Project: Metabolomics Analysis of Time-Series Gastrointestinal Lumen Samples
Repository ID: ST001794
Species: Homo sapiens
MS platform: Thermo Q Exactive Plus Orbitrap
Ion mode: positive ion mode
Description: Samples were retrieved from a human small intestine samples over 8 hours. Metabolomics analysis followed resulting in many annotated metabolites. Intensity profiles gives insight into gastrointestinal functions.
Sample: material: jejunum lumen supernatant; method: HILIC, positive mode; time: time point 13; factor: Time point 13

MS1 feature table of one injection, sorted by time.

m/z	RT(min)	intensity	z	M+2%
288.1926	7.64	4.3e5	1	-
189.0875	7.64	4.2e5	-	-
70.0653	7.66	1.1e6	1	-
223.1084	7.66	8.6e5	-	-
267.1348	7.68	5.5e5	1	-
359.2298	7.68	4.4e5	1	-
214.0331	7.68	4.1e5	-	-
381.2119	7.69	4.0e5	-	-
113.1076	7.69	2.7e6	-	-
488.2516	7.69	2.7e6	1	4
70.0654	7.69	1.7e6	-	-
309.0314	7.69	1.3e6	1	-
510.2337	7.69	1.3e6	1	6
315.0394	7.69	7.3e5	1	-
140.0167	7.69	7.3e5	-	-
563.1257	7.69	6.1e5	-	-
330.2031	7.69	6.1e5	-	-
541.1434	7.69	4.4e5	-	-
162.0765	7.69	4.2e5	-	-
115.1233	7.70	1.7e6	-	-
207.0593	7.70	1.5e6	1	-
88.0759	7.72	2.0e6	-	-
246.0956	7.72	9.2e5	-	-
156.1499	7.72	4.3e5	-	-
70.0653	7.72	1.8e6	-	-
118.0654	7.72	1.6e6	-	-
102.1280	7.72	1.5e6	1	-
296.1589	7.72	1.4e6	1	-
274.1769	7.72	8.7e5	1	-
158.0676	7.72	8.2e5	-	-
312.1925	7.72	5.7e5	1	-
487.1434	7.72	5.2e5	1	-
158.1180	7.72	5.1e5	-	-
365.1806	7.72	5.1e5	-	-
343.1984	7.73	3.9e5	1	-
88.1123	7.74	7.1e5	-	-
113.1076	7.75	2.8e6	-	-
70.0653	7.75	2.2e6	-	-
147.1132	7.75	5.7e5	-	-
203.1396	7.76	2.6e6	1	-
190.0979	7.76	9.0e5	1	-
117.1389	7.76	8.1e5	-	-
225.1216	7.76	7.5e5	-	-
202.1079	7.76	5.5e5	-	-
291.1058	7.76	4.9e5	-	-
180.0496	7.76	1.6e6	-	-
160.0972	7.76	1.5e6	-	-
233.1503	7.76	1.1e6	-	-
135.1019	7.76	5.1e5	-	-
72.0810	7.77	1.2e6	-	-
158.9645	7.80	2.2e6	-	-
118.0654	7.80	1.4e6	-	-
140.0686	7.80	4.2e5	-	-
300.1215	7.80	4.0e5	-	-
70.0653	7.80	2.3e6	-	-
64.0161	7.80	1.8e6	-	-
117.0742	7.81	9.2e5	-	-
345.1302	7.81	8.2e5	-	-
122.1086	7.82	1.2e6	-	-
72.0810	7.83	2.6e6	1	-
260.1613	7.83	5.6e5	1	-
189.1239	7.84	2.8e6	1	-
226.0457	7.84	8.3e5	1	-
77.1092	7.84	8.1e5	-	-
258.1321	7.84	7.4e5	1	-
222.1131	7.84	7.1e5	-	-
251.1374	7.84	4.3e5	-	-
170.1007	7.84	2.9e6	1	-
160.0349	7.84	2.1e6	1	-
227.9555	7.84	9.0e5	-	-
167.0788	7.84	9.0e5	-	-
184.0949	7.84	7.7e5	-	-
350.0855	7.84	7.3e5	-	-
306.0760	7.84	6.6e5	-	-
372.0675	7.84	4.6e5	1	31
233.0879	7.84	3.8e5	-	-
304.0597	7.84	3.8e5	-	-
146.1179	7.85	8.1e5	1	-
218.1520	7.85	5.8e5	1	-
230.0382	7.85	4.1e5	-	-
118.0654	7.86	1.6e6	-	-
566.8901	7.86	9.2e5	1	-
634.8778	7.86	7.4e5	-	-
268.1274	7.86	4.3e5	-	-
228.9563	7.86	4.3e5	-	-
430.9148	7.87	2.6e6	1	-
498.9024	7.87	1.4e6	1	-
298.0258	7.87	9.0e5	-	-
702.8653	7.87	5.8e5	-	-
238.0883	7.87	4.5e5	-	-
271.0408	7.87	1.5e6	1	-
104.9926	7.87	9.3e5	-	-
165.0139	7.87	3.9e5	-	-
770.8530	7.88	4.8e5	-	-
431.2510	7.89	1.0e6	1	-
246.1456	7.89	7.3e5	-	-
379.1221	7.89	4.8e5	-	-
228.1237	7.90	6.9e5	1	-
241.1164	7.90	4.1e5	-	-
347.0958	7.91	2.0e6	1	-
219.1345	7.91	1.4e6	1	-
359.2298	7.91	6.5e5	1	-
272.1348	7.91	6.2e5	-	-
72.0810	7.92	2.4e6	-	-
205.0688	7.92	1.3e6	1	-
155.0819	7.92	8.8e5	-	-
383.1170	7.92	5.0e5	-	-
198.0979	7.92	5.0e5	-	-
345.0778	7.92	4.3e5	-	-
69.2709	7.92	3.9e5	-	-
255.1082	7.92	4.9e5	-	-
214.1060	7.92	4.5e5	-	-
355.1621	7.93	1.1e6	-	-
102.1280	7.94	1.8e6	1	-
322.2134	7.94	1.2e6	1	-
118.0654	7.95	2.3e6	-	-
347.1933	7.95	4.7e5	-	-
281.0753	7.95	3.9e5	-	-
196.0609	7.95	3.8e5	-	-
259.0933	7.96	2.2e6	1	-
243.1346	7.97	6.5e5	-	-
262.0386	7.97	4.7e5	-	-
411.1483	7.98	2.7e6	1	-
437.1640	7.98	1.8e6	1	-
511.1648	7.98	1.5e6	1	-
334.1982	7.98	9.9e5	1	-
207.0805	7.98	8.2e5	-	-
143.1546	7.98	5.3e5	-	-
469.2161	7.98	3.9e5	-	-
88.0759	7.99	2.3e6	-	-
102.1280	7.99	2.0e6	1	-
235.1060	7.99	1.5e6	1	-
197.0901	7.99	8.0e5	-	-
214.1467	7.99	5.4e5	-	-
212.1134	7.99	4.0e5	-	-
70.0653	8.00	2.7e6	-	-
223.1083	8.00	1.9e6	1	-
425.2525	8.00	1.6e6	1	-
295.1297	8.00	1.2e6	1	-
253.1190	8.00	9.7e5	1	-
324.1540	8.00	7.3e5	-	-
410.2023	8.00	6.2e5	-	-
289.1402	8.00	5.4e5	-	-
447.2355	8.00	4.9e5	-	-
140.1267	8.00	4.5e5	-	-
115.1233	8.00	1.9e6	1	-
141.1390	8.00	1.7e6	-	-
145.1703	8.00	1.2e6	-	-
443.1947	8.00	1.0e6	-	-
310.1769	8.00	9.4e5	1	-
421.2125	8.00	8.1e5	1	-
332.1824	8.00	7.4e5	1	-
354.1662	8.00	4.3e5	-	-
114.0917	8.01	1.3e6	-	-
134.1179	8.01	7.1e5	-	-
287.1246	8.01	6.0e5	-	-
349.1115	8.01	5.4e5	-	-
425.2397	8.01	4.9e5	-	-
96.0810	8.01	4.7e5	-	-
309.1065	8.01	4.0e5	-	-
184.1814	8.02	1.6e6	-	-
77.0388	8.02	1.4e6	-	-
220.0611	8.02	9.3e5	1	-
100.1123	8.02	8.8e5	-	-
302.1719	8.02	8.4e5	-	-
488.2520	8.02	8.2e5	-	-
294.1555	8.02	7.5e5	-	-
343.1986	8.02	6.1e5	1	-
402.2245	8.02	4.9e5	-	-
95.0494	8.02	4.6e5	-	-
88.0759	8.03	2.4e6	-	-
182.1657	8.03	1.8e6	-	-
245.0776	8.03	1.3e6	1	-
290.1719	8.03	7.6e5	-	-
474.2569	8.03	5.5e5	1	-
304.1875	8.03	3.9e5	-	-
167.1547	8.04	9.8e5	1	-
247.1297	8.04	9.5e5	1	-
217.0824	8.04	6.2e5	-	-
429.2355	8.04	1.3e6	1	-
318.1668	8.04	1.0e6	1	-
203.1396	8.04	6.3e5	-	-
279.1382	8.04	4.6e5	-	-
552.2674	8.04	4.6e5	1	-
283.1275	8.04	4.2e5	-	-
116.1073	8.05	2.4e6	-	-
294.1456	8.05	1.6e6	1	-
451.2175	8.05	8.2e5	1	-
197.0902	8.05	5.2e5	-	-
244.0933	8.05	5.1e5	-	-
316.1274	8.05	4.5e5	-	-
374.1090	8.05	4.4e5	-	-
358.2178	8.05	4.2e5	-	-
214.1507	8.05	4.1e5	-	-
541.2993	8.05	3.9e5	-	-
210.1972	8.06	1.6e6	-	-
322.2134	8.06	1.2e6	1	-
373.2819	8.06	1.1e6	1	-
214.0322	8.06	5.9e5	1	-
402.2358	8.06	5.4e5	-	-
